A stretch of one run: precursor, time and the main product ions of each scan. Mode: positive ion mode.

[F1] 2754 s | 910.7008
- mz: 184.0707; i: 63
- mz: 265.0024; i: 4
- mz: 283.0148; i: 100
- mz: 284.0184; i: 36
- mz: 285.0192; i: 51
- mz: 286.0229; i: 7
- mz: 340.2897; i: 4
- mz: 626.5092; i: 4
- mz: 628.5198; i: 9
- mz: 648.4907; i: 5
- mz: 649.4944; i: 5
- mz: 650.4990; i: 15
- mz: 675.1499; i: 3

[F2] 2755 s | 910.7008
- mz: 282.9732; i: 14
- mz: 284.0204; i: 7
- mz: 285.0818; i: 10
- mz: 286.0458; i: 3
- mz: 627.5819; i: 5
- mz: 628.5675; i: 11
- mz: 648.5345; i: 56
- mz: 649.5646; i: 45
- mz: 650.6266; i: 100
- mz: 651.5703; i: 4
- mz: 667.6497; i: 4
- mz: 668.5852; i: 3
- mz: 824.6362; i: 3
- mz: 850.5623; i: 3
- mz: 851.8068; i: 3
- mz: 852.9641; i: 4
- mz: 892.4534; i: 9
- mz: 893.3341; i: 4

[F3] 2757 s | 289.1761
- mz: 105.0927; i: 10
- mz: 109.1031; i: 5
- mz: 148.9592; i: 9
- mz: 163.0981; i: 5
- mz: 171.1904; i: 7
- mz: 175.1795; i: 10
- mz: 177.1385; i: 5
- mz: 203.1279; i: 9
- mz: 205.1531; i: 8
- mz: 215.1225; i: 16
- mz: 219.2383; i: 7
- mz: 227.2029; i: 4
- mz: 233.2233; i: 19
- mz: 253.2501; i: 11
- mz: 254.1122; i: 16
- mz: 261.1067; i: 7
- mz: 262.1442; i: 5
- mz: 267.0414; i: 7
- mz: 271.2560; i: 100
- mz: 272.2251; i: 33
- mz: 273.1929; i: 18
- mz: 281.2121; i: 14

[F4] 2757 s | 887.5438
- mz: 184.0705; i: 100
- mz: 185.0745; i: 10
- mz: 283.0121; i: 3
- mz: 332.0389; i: 3
- mz: 627.5200; i: 10
- mz: 834.9158; i: 3

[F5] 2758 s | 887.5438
- mz: 184.1203; i: 32
- mz: 185.0887; i: 12
- mz: 283.0986; i: 20
- mz: 499.5613; i: 12
- mz: 523.3943; i: 14
- mz: 529.1285; i: 16
- mz: 603.4324; i: 17
- mz: 625.6674; i: 26
- mz: 627.6885; i: 100
- mz: 642.4410; i: 13
- mz: 702.6189; i: 17
- mz: 733.7340; i: 24
- mz: 795.4363; i: 15
- mz: 798.7283; i: 26
- mz: 811.4753; i: 12
- mz: 814.6178; i: 18
- mz: 827.3889; i: 15
- mz: 828.3969; i: 19
- mz: 829.3910; i: 27
- mz: 834.1896; i: 12
- mz: 864.6758; i: 15
- mz: 869.5453; i: 50

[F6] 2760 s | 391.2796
- mz: 89.0857; i: 35
- mz: 104.9057; i: 7
- mz: 112.9180; i: 32
- mz: 155.0235; i: 15
- mz: 191.0850; i: 10
- mz: 193.1913; i: 14
- mz: 195.0559; i: 11
- mz: 201.9462; i: 14
- mz: 209.1109; i: 32
- mz: 237.1258; i: 26
- mz: 245.3105; i: 31
- mz: 257.2823; i: 40
- mz: 279.2791; i: 26
- mz: 305.1882; i: 26
- mz: 307.1672; i: 11
- mz: 333.2686; i: 53
- mz: 347.1039; i: 31
- mz: 373.4032; i: 100
- mz: 374.3246; i: 16
- mz: 382.4007; i: 55

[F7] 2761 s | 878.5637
- mz: 119.1168; i: 4
- mz: 146.9798; i: 8
- mz: 157.9642; i: 3
- mz: 180.0520; i: 3
- mz: 184.0704; i: 100
- mz: 275.7314; i: 4
- mz: 281.0132; i: 4
- mz: 286.9860; i: 17
- mz: 325.7089; i: 4
- mz: 346.7163; i: 4
- mz: 384.8899; i: 4
- mz: 430.1131; i: 4
- mz: 547.3275; i: 4
- mz: 585.7515; i: 4
- mz: 668.7681; i: 4
- mz: 789.9677; i: 4
- mz: 793.1526; i: 4
- mz: 819.6024; i: 8

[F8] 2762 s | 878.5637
- mz: 184.1606; i: 10
- mz: 414.3445; i: 14
- mz: 463.2854; i: 8
- mz: 518.4247; i: 8
- mz: 578.7542; i: 10
- mz: 611.6136; i: 7
- mz: 660.5369; i: 8
- mz: 677.6243; i: 7
- mz: 744.7318; i: 6
- mz: 762.6384; i: 10
- mz: 773.6598; i: 7
- mz: 778.6541; i: 10
- mz: 791.5867; i: 20
- mz: 793.4073; i: 10
- mz: 818.6262; i: 7
- mz: 819.6978; i: 100
- mz: 820.5804; i: 6
- mz: 822.6357; i: 11
- mz: 843.8148; i: 14
- mz: 860.6056; i: 36
- mz: 862.0475; i: 23
- mz: 875.3270; i: 7

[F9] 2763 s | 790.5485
- mz: 183.9924; i: 67
- mz: 188.8566; i: 10
- mz: 309.1787; i: 15
- mz: 352.3483; i: 17
- mz: 402.3080; i: 12
- mz: 484.9876; i: 19
- mz: 506.0699; i: 10
- mz: 508.1885; i: 23
- mz: 526.6451; i: 13
- mz: 605.5111; i: 96
- mz: 607.6970; i: 24
- mz: 649.5964; i: 94
- mz: 652.8160; i: 20
- mz: 667.1609; i: 46
- mz: 727.4562; i: 19
- mz: 728.4419; i: 15
- mz: 731.6285; i: 100
- mz: 732.4197; i: 10
- mz: 746.4227; i: 19
- mz: 759.3578; i: 23
- mz: 772.6543; i: 37
- mz: 773.5695; i: 63

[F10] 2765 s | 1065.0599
- mz: 314.3729; i: 58
- mz: 501.7983; i: 23
- mz: 507.3748; i: 15
- mz: 516.0809; i: 20
- mz: 543.0555; i: 21
- mz: 569.3342; i: 16
- mz: 573.1287; i: 100
- mz: 617.5540; i: 17
- mz: 790.9426; i: 12
- mz: 797.1895; i: 13
- mz: 848.6472; i: 13
- mz: 974.9435; i: 68
- mz: 1002.1289; i: 26
- mz: 1009.7830; i: 67
- mz: 1021.3827; i: 35
- mz: 1028.5413; i: 23
- mz: 1046.8619; i: 49

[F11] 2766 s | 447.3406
- mz: 85.1031; i: 13
- mz: 141.0625; i: 78
- mz: 149.0493; i: 4
- mz: 289.0738; i: 100
- mz: 307.1317; i: 71

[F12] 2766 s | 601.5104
- mz: 93.0688; i: 15
- mz: 95.0844; i: 72
- mz: 97.1000; i: 24
- mz: 107.0841; i: 14
- mz: 109.0635; i: 8
- mz: 109.0998; i: 46
- mz: 111.1154; i: 11
- mz: 119.0838; i: 6
- mz: 121.0996; i: 30
- mz: 123.1153; i: 29
- mz: 133.0995; i: 10
- mz: 135.1150; i: 28
- mz: 137.1306; i: 11
- mz: 149.1304; i: 16
- mz: 151.1458; i: 7
- mz: 161.1301; i: 9
- mz: 163.1459; i: 10
- mz: 175.1459; i: 8
- mz: 247.2387; i: 8
- mz: 263.2331; i: 20
- mz: 265.2492; i: 23
- mz: 601.5106; i: 100

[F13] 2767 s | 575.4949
- mz: 93.0686; i: 13
- mz: 95.0843; i: 63
- mz: 97.0999; i: 30
- mz: 107.0841; i: 12
- mz: 109.0997; i: 37
- mz: 111.0787; i: 5
- mz: 111.1153; i: 11
- mz: 121.0995; i: 38
- mz: 123.1151; i: 25
- mz: 135.1149; i: 33
- mz: 137.1304; i: 13
- mz: 149.1303; i: 16
- mz: 151.1454; i: 5
- mz: 153.1250; i: 4
- mz: 163.1458; i: 9
- mz: 165.1613; i: 4
- mz: 219.2074; i: 9
- mz: 237.2179; i: 15
- mz: 247.2383; i: 7
- mz: 263.2333; i: 4
- mz: 265.2486; i: 16
- mz: 575.4949; i: 100

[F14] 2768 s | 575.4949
- mz: 120.9933; i: 8
- mz: 123.1030; i: 8
- mz: 135.1102; i: 16
- mz: 137.0694; i: 9
- mz: 149.1618; i: 17
- mz: 151.0753; i: 6
- mz: 177.0978; i: 6
- mz: 219.2068; i: 13
- mz: 237.1834; i: 67
- mz: 245.2725; i: 6
- mz: 247.2604; i: 18
- mz: 263.1953; i: 9
- mz: 265.2298; i: 100
- mz: 285.2142; i: 6
- mz: 293.2418; i: 17
- mz: 311.2520; i: 7
- mz: 313.3117; i: 38
- mz: 319.2522; i: 20
- mz: 321.2726; i: 36
- mz: 339.3380; i: 30
- mz: 501.5028; i: 35
- mz: 557.4227; i: 14

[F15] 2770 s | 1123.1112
- mz: 294.0422; i: 19
- mz: 545.4246; i: 27
- mz: 683.5726; i: 24
- mz: 809.5364; i: 23
- mz: 849.4487; i: 20
- mz: 856.8920; i: 51
- mz: 866.9899; i: 12
- mz: 879.1622; i: 13
- mz: 891.7351; i: 14
- mz: 905.1938; i: 14
- mz: 925.6547; i: 20
- mz: 930.4014; i: 62
- mz: 932.6082; i: 22
- mz: 977.3412; i: 13
- mz: 1023.9410; i: 15
- mz: 1036.3208; i: 65
- mz: 1062.9584; i: 100
- mz: 1075.5702; i: 65
- mz: 1079.8242; i: 19
- mz: 1087.0811; i: 53
- mz: 1090.9048; i: 71
- mz: 1119.4116; i: 44

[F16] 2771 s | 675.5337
- mz: 183.9740; i: 100
- mz: 524.4621; i: 8
- mz: 593.3934; i: 5
- mz: 616.5271; i: 3
- mz: 658.0047; i: 11

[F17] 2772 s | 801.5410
- mz: 184.0696; i: 44
- mz: 185.0569; i: 35
- mz: 192.9360; i: 5
- mz: 219.0726; i: 100
- mz: 241.0719; i: 6
- mz: 367.3854; i: 4
- mz: 521.4131; i: 9
- mz: 573.4530; i: 6
- mz: 583.5692; i: 5
- mz: 672.2074; i: 10
- mz: 715.6351; i: 8
- mz: 717.5533; i: 9
- mz: 721.4003; i: 10
- mz: 726.2872; i: 9
- mz: 728.6024; i: 12
- mz: 729.7046; i: 7
- mz: 741.5045; i: 13
- mz: 742.6240; i: 24
- mz: 743.7894; i: 5
- mz: 765.7161; i: 15
- mz: 783.6389; i: 84
- mz: 784.5870; i: 75

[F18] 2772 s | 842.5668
- mz: 184.0706; i: 71
- mz: 250.2499; i: 9
- mz: 262.2491; i: 100
- mz: 280.2589; i: 13
- mz: 408.4867; i: 3
- mz: 490.5608; i: 3
- mz: 500.4743; i: 5
- mz: 518.4857; i: 7

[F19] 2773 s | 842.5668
- mz: 184.0734; i: 6
- mz: 245.2646; i: 5
- mz: 256.2580; i: 5
- mz: 262.2289; i: 62
- mz: 463.2151; i: 7
- mz: 487.2373; i: 10
- mz: 500.5356; i: 100
- mz: 506.3516; i: 5
- mz: 518.5526; i: 79
- mz: 524.5319; i: 10
- mz: 592.7505; i: 5
- mz: 636.3860; i: 6
- mz: 648.5603; i: 6
- mz: 657.8115; i: 15
- mz: 680.5574; i: 45
- mz: 681.4763; i: 10
- mz: 744.6805; i: 4
- mz: 757.3464; i: 5
- mz: 783.6720; i: 25
- mz: 785.5533; i: 6
- mz: 824.7158; i: 22
- mz: 825.6295; i: 8

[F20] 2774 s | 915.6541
- mz: 227.7625; i: 7
- mz: 469.4276; i: 100
- mz: 473.6959; i: 17
- mz: 557.7050; i: 24
- mz: 605.5485; i: 5
- mz: 641.5848; i: 16
- mz: 642.5051; i: 15
- mz: 648.4125; i: 8
- mz: 655.4071; i: 6
- mz: 656.6240; i: 8
- mz: 715.7136; i: 20
- mz: 771.5701; i: 20
- mz: 785.8162; i: 16
- mz: 805.4739; i: 22
- mz: 844.0708; i: 23
- mz: 855.7490; i: 40
- mz: 857.7621; i: 14
- mz: 879.3781; i: 18
- mz: 885.6160; i: 13
- mz: 897.7424; i: 16
- mz: 898.6050; i: 9
- mz: 899.5935; i: 10

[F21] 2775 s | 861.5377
- mz: 359.9715; i: 5
- mz: 399.2105; i: 5
- mz: 443.3965; i: 2
- mz: 494.3312; i: 24
- mz: 505.3196; i: 23
- mz: 519.4907; i: 9
- mz: 601.7036; i: 30
- mz: 681.2672; i: 9
- mz: 685.9653; i: 4
- mz: 775.7521; i: 10
- mz: 797.2136; i: 14
- mz: 802.4633; i: 8
- mz: 842.2316; i: 9
- mz: 843.1571; i: 13
- mz: 861.5472; i: 100

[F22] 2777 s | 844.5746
- mz: 135.1076; i: 5
- mz: 135.9706; i: 5
- mz: 184.0704; i: 100
- mz: 187.8320; i: 6
- mz: 195.0000; i: 14
- mz: 262.2478; i: 7
- mz: 354.8161; i: 6
- mz: 374.2965; i: 5
- mz: 460.1410; i: 5
- mz: 772.4798; i: 5

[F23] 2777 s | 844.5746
- mz: 184.0189; i: 7
- mz: 561.3790; i: 4
- mz: 627.6185; i: 3
- mz: 659.6838; i: 100
- mz: 672.5186; i: 16
- mz: 673.1418; i: 3
- mz: 681.5753; i: 7
- mz: 706.5153; i: 4
- mz: 732.5590; i: 9
- mz: 784.7640; i: 4
- mz: 785.6509; i: 11
- mz: 788.5884; i: 33
- mz: 810.1134; i: 3
- mz: 826.4502; i: 19
- mz: 827.3794; i: 4

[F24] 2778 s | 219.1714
- mz: 135.1670; i: 8
- mz: 140.8786; i: 4
- mz: 145.1923; i: 28
- mz: 191.1201; i: 11
- mz: 201.1482; i: 15
- mz: 201.9250; i: 4
- mz: 203.1827; i: 100

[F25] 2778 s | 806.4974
- mz: 152.0046; i: 7
- mz: 184.0708; i: 1
- mz: 219.1712; i: 6
- mz: 241.1529; i: 6
- mz: 370.1689; i: 26
- mz: 588.3325; i: 18
- mz: 806.4958; i: 100

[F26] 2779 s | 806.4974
- mz: 241.1298; i: 7
- mz: 370.1794; i: 52
- mz: 588.4072; i: 100

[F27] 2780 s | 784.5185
- mz: 222.9596; i: 11
- mz: 372.0218; i: 14
- mz: 495.2980; i: 21
- mz: 503.0834; i: 9
- mz: 524.4591; i: 22
- mz: 542.6692; i: 47
- mz: 554.1365; i: 23
- mz: 565.2878; i: 27
- mz: 649.7961; i: 14
- mz: 687.5844; i: 9
- mz: 712.3048; i: 13
- mz: 720.5553; i: 12
- mz: 724.6340; i: 19
- mz: 725.5526; i: 52
- mz: 726.3213; i: 23
- mz: 748.5530; i: 91
- mz: 760.3258; i: 53
- mz: 766.7955; i: 100
- mz: 768.6613; i: 7
- mz: 769.6041; i: 60

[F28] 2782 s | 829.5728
- mz: 184.0705; i: 100
- mz: 185.0748; i: 11
- mz: 219.1709; i: 76

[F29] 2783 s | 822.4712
- mz: 292.6909; i: 55
- mz: 298.8301; i: 19
- mz: 345.3888; i: 8
- mz: 386.2797; i: 36
- mz: 403.8536; i: 57
- mz: 427.1823; i: 25
- mz: 435.7014; i: 12
- mz: 483.2336; i: 14
- mz: 510.2804; i: 16
- mz: 518.4127; i: 33
- mz: 604.3737; i: 100
- mz: 617.6304; i: 40
- mz: 650.6353; i: 32
- mz: 703.7053; i: 56
- mz: 710.3793; i: 25
- mz: 780.7823; i: 28
- mz: 783.0709; i: 22
- mz: 788.4043; i: 28
- mz: 797.2915; i: 40
- mz: 805.0197; i: 36
- mz: 810.8164; i: 16

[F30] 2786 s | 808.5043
- mz: 152.0046; i: 7
- mz: 153.0085; i: 1
- mz: 219.1712; i: 4
- mz: 220.1745; i: 3
- mz: 221.1776; i: 1
- mz: 241.1529; i: 3
- mz: 242.1561; i: 3
- mz: 243.1595; i: 1
- mz: 370.1690; i: 11
- mz: 371.1722; i: 14
- mz: 372.1744; i: 6
- mz: 588.3331; i: 2
- mz: 589.3353; i: 8
- mz: 590.3388; i: 10
- mz: 808.5029; i: 100

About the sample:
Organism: Homo sapiens
Instrument: LTQ Orbitrap Velos
Extract: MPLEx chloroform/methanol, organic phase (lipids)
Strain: Calu-3
Treatment: pandemic H1N1 influenza virus (Cal04)
Time: 12 h
Material: cultured lung cells, lipid extract
Method: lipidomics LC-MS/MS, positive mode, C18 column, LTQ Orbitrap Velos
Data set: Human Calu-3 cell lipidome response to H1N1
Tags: omics, lipidomics, H7N9
Repository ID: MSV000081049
